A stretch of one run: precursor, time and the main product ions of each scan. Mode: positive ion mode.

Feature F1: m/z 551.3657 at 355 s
251.133 1
263.132 12
264.135 2
281.142 11
282.145 2
295.158 20
296.162 4
299.152 3
302.098 1
313.168 17
314.174 3
331.178 5
337.072 1
378.073 1
519.341 1
534.224 1
537.375 1
551.363 100

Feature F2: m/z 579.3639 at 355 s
157.099 7
158.990 7
269.089 7
279.194 12
280.196 12
281.218 8
288.122 8
301.174 60
302.174 20
318.150 7
319.222 12
321.130 11
337.667 8
527.326 8
537.365 7
544.339 18
562.324 12
579.360 100

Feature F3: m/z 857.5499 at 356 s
279.198 3
289.106 3
301.175 100
302.177 18
303.172 6
309.666 3
319.148 3
343.120 4
523.311 3
552.376 3
574.343 4
579.364 13
580.365 6
597.422 3
605.674 4
853.539 4
854.566 3
857.548 43

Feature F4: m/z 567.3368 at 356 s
165.033 15
167.035 15
179.054 14
211.061 13
233.099 27
278.111 12
279.105 61
297.113 52
311.129 38
313.129 20
315.124 12
329.140 40
342.150 12
535.307 46
536.305 13
537.300 14
565.341 14
567.335 100

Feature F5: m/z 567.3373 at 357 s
165.035 10
181.055 12
187.006 8
197.049 8
201.039 9
203.050 9
209.052 8
213.024 9
231.083 9
279.104 25
297.115 24
298.113 9
311.135 17
329.142 19
331.142 9
535.309 64
536.311 17
567.335 100

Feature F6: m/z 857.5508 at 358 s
301.176 100
302.178 14
573.346 2
575.340 3
575.369 3
579.363 10
580.369 4
581.364 2
857.552 34

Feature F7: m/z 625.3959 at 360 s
214.115 5
281.143 5
295.152 6
301.175 6
306.114 9
313.167 6
326.133 5
331.178 7
347.173 5
371.166 10
372.177 9
483.486 7
542.367 5
551.363 9
553.286 5
553.829 4
625.391 100

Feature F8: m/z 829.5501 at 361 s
293.181 6
295.158 6
301.175 49
316.172 7
434.318 7
478.231 6
478.266 6
492.203 6
552.224 6
573.342 100
573.443 6
574.344 69
575.350 16
576.167 6
576.210 10
576.359 7
579.360 17
647.352 6

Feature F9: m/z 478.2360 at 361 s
137.064 2
184.027 1
220.798 1
262.122 1
279.193 2
281.084 1
301.174 3
321.160 1
351.191 2
413.117 1
442.255 2
442.310 1
454.656 1
462.292 1
474.266 1
476.220 1
476.340 1
478.234 100

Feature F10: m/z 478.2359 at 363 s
137.085 3
165.004 3
207.180 3
241.051 3
289.157 3
295.158 3
303.168 4
313.164 3
358.172 3
386.233 3
397.147 3
413.103 3
414.965 4
442.105 3
461.296 3
476.219 5
476.272 3
478.234 100

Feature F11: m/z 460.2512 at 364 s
141.153 4
164.071 6
191.133 4
251.083 6
284.206 4
292.159 8
299.154 6
330.189 4
337.235 5
351.211 6
353.228 5
365.045 5
381.141 7
407.755 5
412.204 5
426.228 4
458.554 6
460.248 100

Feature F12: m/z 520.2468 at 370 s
126.895 2
158.963 2
164.069 2
341.217 2
349.165 3
363.158 2
391.184 2
408.942 3
421.245 2
426.001 2
440.199 2
442.352 2
451.500 2
487.837 2
498.498 2
501.676 3
518.308 3
520.243 100

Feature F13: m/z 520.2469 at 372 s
137.092 2
227.142 2
235.097 2
301.174 2
346.180 2
386.151 2
412.816 2
426.807 2
432.218 2
455.939 2
483.806 2
484.257 2
484.318 3
486.563 2
502.273 2
507.524 2
518.319 2
520.245 100

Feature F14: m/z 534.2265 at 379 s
163.077 3
185.025 2
278.203 4
278.248 3
279.194 6
280.195 6
282.027 3
286.055 3
330.089 5
330.910 3
352.122 2
379.259 3
437.168 3
516.227 3
527.764 2
531.289 4
532.271 3
534.223 100

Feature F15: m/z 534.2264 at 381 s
111.046 5
156.023 5
179.146 5
241.082 6
244.969 5
258.895 5
263.086 6
266.045 5
279.193 10
280.194 5
357.139 5
392.106 5
405.082 5
454.142 5
474.066 6
490.152 5
523.365 5
534.222 100

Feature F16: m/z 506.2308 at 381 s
147.061 4
165.088 3
236.900 3
295.175 3
301.179 8
352.911 3
371.166 3
379.224 4
383.156 4
401.191 3
417.275 3
420.220 3
429.244 4
447.141 3
459.071 4
465.791 3
485.957 3
506.227 100

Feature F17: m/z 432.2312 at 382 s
432.229 100

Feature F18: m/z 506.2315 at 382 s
232.070 2
288.250 2
301.177 2
302.185 2
313.157 2
360.848 2
408.238 2
445.993 2
448.211 3
470.291 2
500.905 2
503.357 3
504.130 2
504.233 4
506.228 100

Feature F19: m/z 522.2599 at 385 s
109.064 2
187.042 3
229.198 3
242.918 2
264.162 3
339.257 2
355.901 3
424.490 3
455.131 3
461.655 3
478.819 3
480.235 4
498.498 3
511.756 3
515.174 2
519.974 3
520.242 56
522.257 100

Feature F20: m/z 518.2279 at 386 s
93.075 33
119.054 25
163.074 32
164.077 30
186.052 32
197.126 26
207.171 31
214.001 28
220.910 34
355.267 35
425.134 34
434.223 35
438.230 26
461.215 28
462.228 28
502.255 36
513.865 31
518.223 100

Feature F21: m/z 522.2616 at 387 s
520.243 41
522.258 100

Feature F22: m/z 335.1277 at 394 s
107.033 7
112.114 7
158.118 11
187.988 6
217.132 8
220.931 7
223.132 7
238.841 8
258.281 12
259.281 7
274.923 7
277.947 8
290.133 9
293.022 6
302.047 7
313.158 8
333.160 10
335.125 100

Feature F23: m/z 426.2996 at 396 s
149.130 5
159.078 5
187.113 5
214.920 5
222.864 5
236.907 5
266.198 5
288.922 21
331.218 5
348.116 6
359.270 6
366.241 6
376.064 5
394.231 5
394.264 11
424.258 5
424.335 5
426.298 100

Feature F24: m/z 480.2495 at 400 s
77.945 4
201.105 4
294.139 5
298.893 4
301.134 6
346.868 4
369.699 5
383.850 5
394.976 4
396.215 5
412.969 5
424.256 5
436.835 4
441.507 5
452.248 6
477.813 4
478.234 13
480.247 100

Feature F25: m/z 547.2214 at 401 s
159.078 7
183.027 7
201.043 7
205.123 16
245.122 6
258.967 7
327.075 6
348.293 6
348.825 6
351.032 6
359.184 7
360.183 7
377.826 6
430.238 6
477.156 9
493.241 6
545.369 6
547.220 100

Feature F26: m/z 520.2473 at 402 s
109.100 1
200.052 1
205.120 1
226.952 1
246.073 2
261.184 1
279.193 1
280.198 1
302.888 1
317.189 1
420.029 1
465.504 1
474.782 1
474.921 1
490.324 1
518.226 4
518.292 1
520.244 100

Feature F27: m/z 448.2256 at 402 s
108.086 2
109.069 1
155.045 1
161.133 1
247.052 1
247.973 1
313.189 1
326.026 1
362.916 1
366.073 2
367.228 1
371.083 1
398.736 1
416.179 2
428.882 1
441.754 2
445.322 1
448.223 100

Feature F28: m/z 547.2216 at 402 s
127.019 4
158.076 8
159.079 4
205.121 21
206.130 5
212.026 7
245.112 9
246.124 4
263.128 4
282.879 4
287.148 5
359.182 11
360.194 9
431.189 4
492.221 4
511.248 4
545.134 4
547.217 100

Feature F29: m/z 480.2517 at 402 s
131.051 3
148.073 5
167.024 3
177.035 3
207.177 3
223.102 3
235.179 3
242.112 3
252.102 3
340.126 3
348.365 3
357.920 3
366.976 4
391.220 3
438.902 3
450.238 3
450.251 5
480.250 100

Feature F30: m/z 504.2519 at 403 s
121.064 2
147.065 2
184.031 3
185.040 2
203.045 1
303.997 2
306.867 1
354.249 2
392.288 1
408.251 2
425.139 2
426.277 1
430.966 1
436.853 1
444.226 1
446.235 3
470.235 1
504.250 100

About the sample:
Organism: Cyanobacteria
Instrument: maXis
Preparation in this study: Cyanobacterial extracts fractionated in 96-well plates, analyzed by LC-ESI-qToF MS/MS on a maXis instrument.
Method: LC-ESI-qToF MS/MS, maXis
Data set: Cyanobacteria
